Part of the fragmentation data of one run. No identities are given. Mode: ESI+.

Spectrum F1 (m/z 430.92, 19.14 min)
305.2199 140
326.2022 109
327.1340 21
340.2809 31
358.3167 39
402.2218 999
403.1759 227
404.2680 29

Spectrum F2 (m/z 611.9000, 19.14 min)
437.2157 337
463.9629 956
486.1248 280
521.0964 366
525.9064 488
537.2441 375
539.1631 315
542.9905 479
549.7729 283
551.2041 999
552.3376 351
553.4193 720
567.3088 659
568.3420 431
579.4296 853
582.8495 382
592.8649 820
593.5746 897

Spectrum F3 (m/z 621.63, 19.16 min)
369.2920 190
475.1651 523
476.1856 219
495.1169 359
496.1589 413
533.1580 175
545.2367 181
559.5085 216
560.4357 234
561.3193 999
562.2709 334
563.3497 538
577.2360 241
588.4496 210
589.3849 243
602.3441 321
603.1724 561
604.2885 477

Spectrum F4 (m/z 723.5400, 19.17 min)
372.1422 428
374.1275 728
478.3117 181
532.9959 202
575.7317 722
576.9320 999
577.7089 285
597.3002 225
599.6335 601
602.4298 169
620.9014 197
637.8958 229
663.4712 698
665.1862 443
676.9281 295
678.2748 191
704.4277 800
705.5374 391

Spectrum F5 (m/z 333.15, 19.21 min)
136.0433 118
165.0145 194
180.7940 96
186.0383 349
201.2399 79
205.9677 379
206.9780 635
208.1263 126
240.2859 999
261.1696 679
271.8713 259
279.3470 87
288.1596 135
290.1687 132
305.2813 131
314.1756 97
315.1617 191
316.1213 338

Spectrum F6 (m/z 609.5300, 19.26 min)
358.0994 387
370.2639 418
462.1662 217
463.2208 216
483.2654 563
484.2427 437
504.2647 300
548.1005 279
549.3114 457
550.4359 448
551.2831 371
552.0974 243
562.2286 999
563.3149 357
573.0995 220
577.3765 279
580.5994 314
591.2695 842

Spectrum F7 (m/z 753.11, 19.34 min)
389.1746 377
604.9855 410
606.1450 435
628.2310 437
639.9625 443
646.9004 338
667.8438 380
675.8638 273
684.1425 302
692.3293 330
693.2754 999
694.1490 329
694.8976 261
705.8815 409
707.0790 424
718.2690 375
734.0466 668
735.0757 654

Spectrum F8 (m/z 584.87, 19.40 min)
305.3187 292
430.0945 305
447.9452 298
448.8963 292
500.1297 490
510.0158 362
515.4722 306
516.1652 999
517.1543 332
523.5422 424
525.4009 317
527.3591 506
537.9775 374
538.8380 318
541.4426 322
552.6190 283
566.2987 460
567.3933 661

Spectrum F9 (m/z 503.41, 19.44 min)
355.0625 259
356.1241 321
357.2639 261
361.1120 269
377.1593 596
390.3076 276
434.9814 245
435.9312 280
441.2898 467
443.3954 423
445.4013 557
457.3063 293
458.4298 291
459.3806 598
471.2834 615
484.3098 391
485.2152 999
486.3311 648

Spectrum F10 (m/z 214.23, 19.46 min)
81.8826 107
83.9383 123
94.9454 298
111.0252 190
157.0855 120
158.0718 445
169.1012 325
170.0901 101
172.1481 164
176.8009 150
181.1790 678
182.1183 404
183.1467 999
195.0568 509
196.1133 490
197.0154 100
199.1300 100
200.1237 183

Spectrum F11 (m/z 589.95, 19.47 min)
305.1892 884
306.2233 999
307.2632 656
452.9815 668
453.8965 391
501.1378 277
504.7988 570
520.9625 832
522.0289 876
530.1436 292
531.3438 892
542.9996 364
544.2368 993
546.6002 262
557.2998 488
571.1729 625
572.2734 527
573.5007 365

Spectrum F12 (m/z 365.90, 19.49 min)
126.0472 300
185.0868 143
203.1283 225
262.2173 987
263.3207 178
297.2779 113
298.0936 233
303.8668 104
304.9944 155
307.2833 999
308.2513 145
319.2090 66
321.1608 128
323.2712 80
333.3552 76
339.1925 91
347.3177 290
348.3614 187

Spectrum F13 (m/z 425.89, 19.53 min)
332.2601 27
334.1978 46
348.2113 49
362.0833 257
363.0061 55
376.1047 108
378.2222 145
379.4308 58
380.1686 134
408.0950 999
409.1637 183

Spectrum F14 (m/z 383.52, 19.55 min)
190.9961 65
256.9253 21
278.1595 22
292.9974 61
315.0279 27
315.9434 28
321.0575 589
323.3483 90
324.3879 162
325.3197 43
327.1188 96
339.0530 30
349.1422 999
350.1273 38
351.2383 26
365.1592 51
366.1868 139
367.1752 166

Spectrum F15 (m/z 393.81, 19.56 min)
126.0483 69
142.9054 104
180.9759 115
238.9610 51
257.0218 999
258.1072 49
281.2287 104
290.3025 301
291.1999 109
326.1459 64
331.8495 190
334.1272 60
335.2668 320
336.2877 93
351.2988 56
361.1887 79
375.1739 243
375.9622 72

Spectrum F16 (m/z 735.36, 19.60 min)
429.3369 320
597.9541 358
647.6357 344
650.3746 341
651.1603 536
659.7438 400
665.9104 729
666.9267 681
667.7367 385
675.3023 783
687.9081 497
689.0327 789
699.5483 331
703.5591 999
711.4489 345
716.3700 730
717.2606 375
718.0781 493

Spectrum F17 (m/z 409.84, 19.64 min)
141.9788 171
258.9670 169
272.9780 999
283.9833 166
297.7007 170
321.2736 152
325.0529 148
341.1012 755
342.0153 511
347.9732 239
349.2562 249
351.2657 981
352.3266 168
363.3075 224
365.0648 180
377.2291 457
391.3102 701
392.2940 400

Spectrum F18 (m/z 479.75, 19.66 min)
305.2202 999
332.9021 188
343.0272 396
344.0780 293
354.0803 187
365.1862 158
382.0133 138
394.8167 384
405.2667 141
411.0255 733
411.9637 333
419.3834 240
421.2731 145
432.8131 235
434.3332 183
447.4293 343
461.3645 396
462.2851 208

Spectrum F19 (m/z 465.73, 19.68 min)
318.9468 116
328.7421 166
329.3897 218
338.3560 126
353.1228 120
367.9557 161
380.9927 109
391.2863 141
397.1139 999
398.0961 135
405.3160 283
406.2545 198
407.2726 179
419.2218 140
421.2496 164
432.9136 234
446.4446 121
447.2868 361

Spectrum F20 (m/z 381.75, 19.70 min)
141.9843 229
191.1112 529
213.0802 87
214.1128 109
278.1729 242
293.2964 126
307.0199 83
313.0521 89
314.1022 305
319.7044 144
321.0856 454
323.1873 999
337.0997 106
349.4087 204
362.4372 88
363.2050 477
364.2211 407
365.0584 85

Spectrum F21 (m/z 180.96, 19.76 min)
80.9843 70
100.9914 222
103.0211 97
109.0255 23
112.9788 66
122.9312 727
134.0066 184
135.9643 185
136.9666 330
138.0842 54
140.0126 62
148.0723 352
148.9608 337
152.0258 94
162.0036 114
163.0826 999
164.2046 48
165.0733 41

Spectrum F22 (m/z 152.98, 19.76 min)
58.0139 149
68.9502 250
72.0498 77
80.9110 127
92.9423 189
95.0453 89
101.9222 100
109.0691 336
110.0553 386
111.1187 509
119.9356 450
120.8597 96
124.0957 310
125.0896 176
133.9933 281
135.0331 999
136.0536 101
137.0902 133

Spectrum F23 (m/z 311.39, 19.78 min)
164.1431 191
165.0320 999
170.0501 391
191.0450 174
199.9282 642
214.0362 758
239.0826 202
242.8248 220
244.0076 384
251.2066 366
253.1199 320
264.2515 247
268.2437 439
282.3311 218
283.2551 296
293.2300 420
294.1514 348
295.0869 198

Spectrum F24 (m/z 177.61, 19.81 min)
104.9812 41
117.9866 40
121.0675 45
132.9289 72
135.1760 62
146.1318 27
149.0170 322
150.0502 39
158.9166 438
159.9760 999
160.9559 197
162.1258 24
163.1726 26

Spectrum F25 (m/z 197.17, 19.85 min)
58.0769 33
95.1049 27
99.1344 50
108.9904 44
111.9536 28
123.0434 184
124.9697 47
129.9821 31
136.0873 27
139.0304 97
152.0648 999
153.0989 39
153.9042 35
160.8741 244
164.1273 36
165.1429 242
179.0720 748
179.9786 89

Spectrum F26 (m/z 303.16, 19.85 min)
147.1804 200
150.0464 187
165.9150 331
166.9294 999
187.0368 819
191.0267 728
200.1599 251
230.0897 237
235.8427 218
243.0575 216
244.9029 303
256.2513 282
260.0756 360
267.2340 312
276.0789 188
284.2603 382
285.2341 371
286.1307 529

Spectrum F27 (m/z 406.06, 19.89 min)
214.0056 367
270.0797 189
279.7097 225
293.3385 513
305.3528 175
337.0970 310
338.1304 433
345.0870 187
346.1057 673
347.1406 999
360.3067 273
361.2334 410
362.2691 352
365.2371 218
373.3311 289
374.3094 189
387.3250 891
388.2730 304

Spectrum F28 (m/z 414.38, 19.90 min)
134.9782 39
171.1016 100
189.0827 104
224.0773 45
252.0672 28
295.1897 96
301.1534 999
302.1301 207
322.9893 54
345.2247 94
353.3196 28
354.0387 60
355.1036 44
365.1163 72
381.2079 29
395.2844 53
396.4396 68
397.1779 207

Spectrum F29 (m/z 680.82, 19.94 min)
535.0545 75
550.1335 129
552.0576 65
611.1122 106
612.1984 96
613.1954 81
617.6847 70
618.7100 73
619.9195 93
621.3505 96
634.9293 88
643.8374 66
647.6976 124
649.4407 101
652.1796 162
661.4011 104
662.3165 125
663.3818 999

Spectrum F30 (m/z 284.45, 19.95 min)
97.9207 116
126.0495 123
135.0619 103
158.1425 999
159.1312 433
186.0315 105
186.9168 130
216.1052 159
217.1666 99
237.0026 457
238.0343 309
252.1236 204
253.2301 197
254.0879 152
255.0966 145
256.2093 290
266.2399 97
267.1525 115

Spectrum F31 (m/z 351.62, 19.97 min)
223.0536 792
224.1056 291
237.1550 129
251.2252 118
263.1718 127
274.9633 264
277.2315 125
289.3074 186
290.2802 151
291.2384 197
292.2407 134
293.2532 999
301.0327 126
305.3001 136
319.2683 602
333.1085 609
334.0595 433
335.1738 209

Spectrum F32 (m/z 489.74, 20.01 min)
349.0759 111
377.2773 182
378.1226 173
385.0846 131
391.0448 480
392.1202 169
399.0630 172
421.0200 192
429.1926 253
431.2930 295
432.4509 110
442.9900 114
444.1779 132
445.2419 113
457.3367 156
470.3688 129
471.2833 999
472.2761 485

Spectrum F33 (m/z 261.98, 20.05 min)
132.9649 250
135.0521 276
150.0064 759
165.1004 495
184.8409 188
191.1422 210
193.0946 316
201.0375 232
203.1114 950
205.0881 315
215.2152 187
217.0576 432
220.0744 345
229.1234 174
233.1102 600
234.2428 194
243.0910 999
244.9681 721

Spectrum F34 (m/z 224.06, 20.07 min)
68.9085 25
133.9083 25
149.1207 29
162.9803 140
163.8677 28
164.9709 287
177.1000 390
177.9955 39
178.9943 45
180.8625 57
191.1502 170
192.1787 53
195.0324 59
196.0405 26
205.0656 156
205.9144 503
207.0317 999
208.1818 46

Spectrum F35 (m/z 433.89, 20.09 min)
195.1844 116
262.2863 174
304.1606 360
305.1422 123
343.7900 109
359.1133 235
361.2202 134
365.2060 256
373.0836 98
374.1797 97
375.3366 211
376.3600 110
387.1671 219
388.2295 204
401.2790 95
405.2238 999
406.2526 189
415.2914 201

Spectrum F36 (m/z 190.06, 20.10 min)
59.9525 22
84.0444 29
126.1325 33
129.0177 40
130.1092 132
132.9522 29
144.1191 999
145.0491 23
147.1128 52
154.1770 28
160.9818 23
162.0649 33
171.1580 57
172.0579 509
173.0767 269

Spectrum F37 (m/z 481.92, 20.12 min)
335.2541 182
340.1831 251
341.2346 155
345.0928 343
354.1359 225
355.1401 139
369.1337 190
376.0346 162
413.0993 999
414.0760 397
421.1871 236
421.9564 347
423.1434 385
435.1257 148
449.2589 334
463.2791 480
464.2274 435
465.1894 169

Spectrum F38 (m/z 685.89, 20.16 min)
318.2340 513
371.4290 327
415.9212 285
429.1837 999
430.3662 527
522.1284 286
548.2955 335
572.6494 304
573.8844 309
583.8430 302
616.9745 697
618.1626 620
638.7977 287
640.1528 550
655.4442 451
662.0662 291
667.2996 382
668.0596 517

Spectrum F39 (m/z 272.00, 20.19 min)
135.0210 999
165.1113 32
168.0070 41
168.9387 102
197.1474 54
203.0637 203
205.1011 38
210.8810 59
213.9922 88
215.0435 33
225.1902 36
235.1541 34
239.0743 88
240.0987 74
240.9057 47
253.1853 128
254.1373 101
255.0030 32

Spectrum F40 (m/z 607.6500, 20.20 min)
301.2405 205
329.2654 380
494.2979 209
495.3323 359
539.0647 282
539.8445 245
547.2719 296
548.3320 238
550.7699 155
551.4483 999
561.0284 297
562.0482 192
571.2123 168
574.2831 143
575.4117 294
588.4171 285
589.3672 280
590.1938 145

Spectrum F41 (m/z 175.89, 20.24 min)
69.9839 34
112.0058 45
116.0392 199
128.9682 999
130.0654 279
131.1093 21
140.0524 28
157.0736 324
158.0255 637
158.9998 56

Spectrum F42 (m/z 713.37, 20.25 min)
430.1651 666
577.0105 790
601.1130 649
643.9617 999
644.8178 719
645.4224 630
653.2935 786
654.9231 571
655.6417 561
665.9083 611
666.9180 653
667.8185 703
669.2299 452
680.7257 698
689.1241 631
695.0900 661
695.7629 814
696.5592 455

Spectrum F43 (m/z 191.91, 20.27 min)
119.0299 31
121.1361 21
122.8607 116
130.0897 91
134.9698 30
173.0995 575
173.9597 999
174.9431 312

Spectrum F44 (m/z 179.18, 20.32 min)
100.9611 999
117.0062 23
132.9375 114
136.9362 54
146.8886 21
147.9375 37
160.1330 59
160.9309 221
161.9753 56

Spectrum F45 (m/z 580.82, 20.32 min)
217.1338 144
261.0682 999
262.1077 120
301.2631 97
330.1328 358
331.2690 100
342.1310 539
343.2881 76
451.1862 844
452.1954 221
455.1444 229
456.1388 100
534.1661 500
535.2876 160
549.3729 69
561.4161 90
562.2734 168
563.3177 214

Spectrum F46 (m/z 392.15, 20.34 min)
149.0859 230
257.0581 515
264.1135 365
265.1582 268
266.2177 490
270.9676 230
281.2390 231
290.2778 496
313.0446 182
330.0523 351
331.3091 333
332.0288 999
333.2627 636
335.3705 775
359.1896 303
373.1393 507
374.0611 682
375.2997 384

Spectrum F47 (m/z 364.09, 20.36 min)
149.0342 207
185.1033 470
203.0175 856
226.9005 328
230.0565 322
246.9669 905
262.2830 700
265.1377 224
275.2742 245
301.9509 999
303.0595 550
304.0794 420
305.2161 835
307.3436 588
331.3173 299
333.3066 222
345.2398 361
347.2271 499

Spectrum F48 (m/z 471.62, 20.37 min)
277.0642 999
328.2015 94
342.1266 291
342.9884 99
346.0935 623
347.2670 108
359.1928 228
360.0721 135
397.0421 88
403.2856 201
403.9927 205
411.2147 122
411.9897 162
425.0402 145
439.1392 213
452.2115 92
453.2176 306
454.3218 286

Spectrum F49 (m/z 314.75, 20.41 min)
135.1139 229
159.0711 115
168.9700 224
180.8409 226
187.0454 999
203.0571 135
224.0410 82
241.1392 368
246.0948 411
247.0640 175
254.1634 81
255.1665 170
269.0660 350
272.2881 210
284.2676 181
287.1121 110
296.1906 137
297.3064 163

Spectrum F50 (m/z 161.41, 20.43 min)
60.0008 270
85.1029 67
100.8722 43
102.0730 150
102.9830 265
105.0280 90
108.0305 48
115.0323 684
116.0235 139
117.1080 389
117.9353 54
129.9041 198
131.0538 65
132.9896 999
134.0232 116
143.0817 81
143.9531 207
147.0778 94

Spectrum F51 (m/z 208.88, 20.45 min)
87.9843 22
97.9743 182
132.8920 43
141.0680 31
148.0210 64
149.0113 211
150.0186 50
162.1376 26
163.1350 32
164.9555 315
166.0142 33
178.9836 116
180.0908 142
180.9941 34
189.9085 999
191.0141 113
191.9190 40
193.1504 22

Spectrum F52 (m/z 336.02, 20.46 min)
201.9375 85
207.1660 98
208.1042 144
224.0743 248
230.0113 97
261.1042 90
266.9457 79
268.0294 138
275.2439 308
277.1639 999
289.2298 90
291.1896 126
303.1519 289
304.1005 134
305.2620 288
317.1561 737
318.1149 367
319.2361 80

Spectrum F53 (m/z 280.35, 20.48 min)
104.0090 135
164.1353 84
193.0921 192
201.1310 155
206.0489 115
209.0662 122
221.1602 518
222.1907 235
223.1284 446
235.2552 90
236.1142 118
237.2527 163
249.1643 317
252.1843 103
261.1839 121
262.1333 116
263.1934 461
265.0154 999

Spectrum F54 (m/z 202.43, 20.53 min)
62.9015 65
70.0689 38
76.8959 59
88.0245 109
91.0156 125
107.9981 125
116.0233 109
130.0503 49
134.9624 129
140.9176 999
158.1180 276
159.0600 100
160.0592 62
161.1343 89
172.0385 73
175.1167 86
183.9360 336
185.0971 126

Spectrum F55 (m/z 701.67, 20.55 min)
451.0525 681
565.2915 375
571.9315 317
588.1372 341
632.1188 344
633.0393 446
634.1088 708
640.8936 416
641.6690 775
642.4141 386
643.3408 679
655.4423 466
656.5776 400
669.2866 999
670.1892 625
682.8268 521
683.5256 818
684.4623 489

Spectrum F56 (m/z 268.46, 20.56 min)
95.0395 269
108.8471 425
111.0912 332
123.1126 385
157.0387 283
181.1986 501
197.1847 550
199.9992 400
201.0376 823
208.0802 320
209.1932 958
211.2239 999
226.1852 296
236.1554 410
237.1941 536
240.1321 439
249.1863 622
251.2539 629

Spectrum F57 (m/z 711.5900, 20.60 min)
565.2494 418
574.1338 551
598.0874 618
599.0768 584
642.1135 701
643.0142 645
644.1943 712
650.2573 437
651.2590 999
652.2888 556
653.2152 744
663.8737 519
665.0991 604
666.1870 786
678.4969 690
679.5624 752
693.5762 760
694.5789 463

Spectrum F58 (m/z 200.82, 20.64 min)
62.9398 178
72.0732 39
88.0870 59
101.9819 104
108.0080 999
129.0525 149
142.0728 62
145.1176 68
154.1129 147
155.1443 115
155.9659 123
158.8908 778
169.0535 442
173.0849 83
182.1090 349
183.1222 209
184.1083 422
185.1477 65

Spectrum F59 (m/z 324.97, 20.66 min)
169.9929 286
177.1910 459
178.1310 857
191.1197 418
213.9268 408
219.1565 341
256.0330 754
264.1995 281
265.1466 339
266.2255 406
267.2735 437
268.2596 378
279.2542 443
292.2042 815
293.2552 999
296.3356 347
306.2612 848
307.2443 932

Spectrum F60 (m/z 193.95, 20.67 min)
99.0394 104
119.1620 107
119.8915 111
121.0294 296
126.0715 374
133.0090 225
135.1363 141
135.9338 142
147.0155 169
149.0536 169
150.1226 204
150.9854 182
161.0001 129
165.0988 528
166.1492 875
175.0627 999
176.1380 391
177.0143 383

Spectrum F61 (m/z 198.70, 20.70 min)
68.9505 140
112.9546 184
123.1287 131
124.9445 67
138.0363 316
139.0417 151
140.1371 69
152.1502 230
154.1262 659
155.1164 106
156.1430 82
163.1218 119
166.1396 293
167.0623 749
170.0838 206
171.0923 156
180.0012 999
181.0701 794

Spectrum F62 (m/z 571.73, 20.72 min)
459.2738 432
486.4686 473
503.0226 601
509.1936 556
510.1943 785
511.2034 703
513.3992 460
514.3685 350
521.9557 447
524.3082 459
525.2051 392
527.4347 355
539.3157 598
542.4678 660
543.3191 839
552.5249 368
553.4199 999
554.4127 503

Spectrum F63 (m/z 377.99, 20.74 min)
191.1343 108
200.0365 183
224.1654 114
230.0303 107
249.1640 119
265.9838 173
289.2452 130
308.3125 107
315.9182 999
317.1118 212
319.2019 717
320.2111 124
335.2498 138
345.1759 289
346.1641 120
359.1573 493
360.1792 318
361.3837 164

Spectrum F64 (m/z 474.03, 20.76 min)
305.1936 510
328.0040 496
337.0368 278
348.0687 401
361.1000 619
362.1678 321
375.0847 387
387.9743 275
404.9491 999
405.9250 439
413.1202 398
413.9110 310
415.1227 586
429.2899 285
441.2793 423
455.2332 888
456.0638 943
457.2044 394

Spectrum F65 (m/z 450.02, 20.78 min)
164.9343 391
337.1683 599
338.1464 227
346.2784 304
377.2807 441
381.1654 301
382.0471 224
389.3187 307
390.1617 261
391.2742 999
392.3437 273
393.2194 236
405.2616 330
413.0851 257
417.3387 352
419.2563 581
431.2697 641
432.2912 263

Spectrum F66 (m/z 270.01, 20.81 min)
122.9909 222
134.8745 999
165.0492 177
168.9740 436
171.1501 130
173.2075 133
200.9322 343
202.8746 334
207.9852 193
209.0159 171
211.0624 659
213.2084 171
225.0988 189
227.2413 182
237.2487 433
241.1201 236
251.1195 382
252.7237 338

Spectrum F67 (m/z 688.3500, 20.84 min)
503.2150 222
527.3354 181
552.0073 154
562.2458 173
574.9323 208
602.1477 200
618.8941 387
619.9752 367
627.4942 492
628.4219 289
629.3635 999
642.1151 248
655.2443 275
656.5459 188
668.7520 168
669.4965 439
670.6074 330
671.4509 184

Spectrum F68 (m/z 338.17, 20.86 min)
191.1043 999
192.0835 185
197.1993 298
202.0518 129
208.0729 122
247.2299 355
249.2511 168
268.8100 130
269.9547 126
277.1429 257
278.1123 125
279.2695 754
280.2991 160
293.1424 139
305.1863 324
319.1941 468
320.3966 349
321.2127 331

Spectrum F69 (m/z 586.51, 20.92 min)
473.3697 393
499.3419 346
518.2087 577
519.0619 358
525.0510 651
526.0898 323
527.2496 629
528.2126 318
529.5024 520
540.2731 348
541.3743 450
554.2688 389
555.3339 406
557.3071 341
558.2780 332
567.2726 482
568.3479 429
569.4467 999

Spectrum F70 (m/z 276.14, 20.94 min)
138.1732 187
139.0912 185
146.9857 127
148.8371 186
164.9463 348
176.9265 173
181.0813 128
187.1048 296
189.8770 125
191.0652 278
208.0797 999
217.1449 578
221.0779 295
229.2213 263
231.2091 863
242.9994 339
248.0770 141
258.9232 147

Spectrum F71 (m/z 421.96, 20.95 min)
147.0874 147
284.9387 143
318.2191 682
319.2784 178
321.1858 999
322.2825 134
333.2719 149
352.9152 154
361.1971 222
362.0903 217
363.3205 935
364.3287 153
375.2908 111
376.2159 139
377.2492 141
389.2304 291
403.3167 396
404.2441 227

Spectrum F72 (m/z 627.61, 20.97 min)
371.0840 354
491.0775 430
492.0030 323
514.1186 562
515.1460 535
543.0621 315
558.3043 416
559.0516 504
559.8357 299
565.4465 288
567.2169 406
569.3671 762
583.4020 361
595.3591 556
596.4879 393
608.5884 694
609.3669 999
610.3457 321

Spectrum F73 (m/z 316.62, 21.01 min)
137.0438 223
164.9708 322
166.8073 572
170.0410 999
180.0821 332
186.9813 512
248.0825 486
255.0454 386
257.1971 219
260.2532 349
270.0445 282
271.2051 370
273.1494 300
277.9417 310
288.2077 243
289.0814 232
298.0635 479
299.2010 593

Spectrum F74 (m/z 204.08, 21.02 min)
87.9874 190
115.0838 93
116.1112 359
126.0711 70
130.1332 242
134.9688 999
135.9592 269
141.1126 89
142.8521 72
145.0593 189
158.0673 631
158.9987 260
159.9197 97
171.1444 215
172.2229 241
175.0215 133
185.0977 144
187.0214 408

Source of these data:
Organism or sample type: Mus musculus
Instrument: LTQ FT
Study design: Mouse embryo tissue sections at embryonic day 12.5 or 15.5 were analysed by nanoDESI mass spectrometry with data-dependent MS/MS. Different embryonic regions (spinal cord, motor pool, limb, abdomen, trunk) and solvents were sampled, covering phospholipids and small metabolites.
Material: trunk tissue section
Study: mouse embryo tissue section nanoDESI data dependent collection
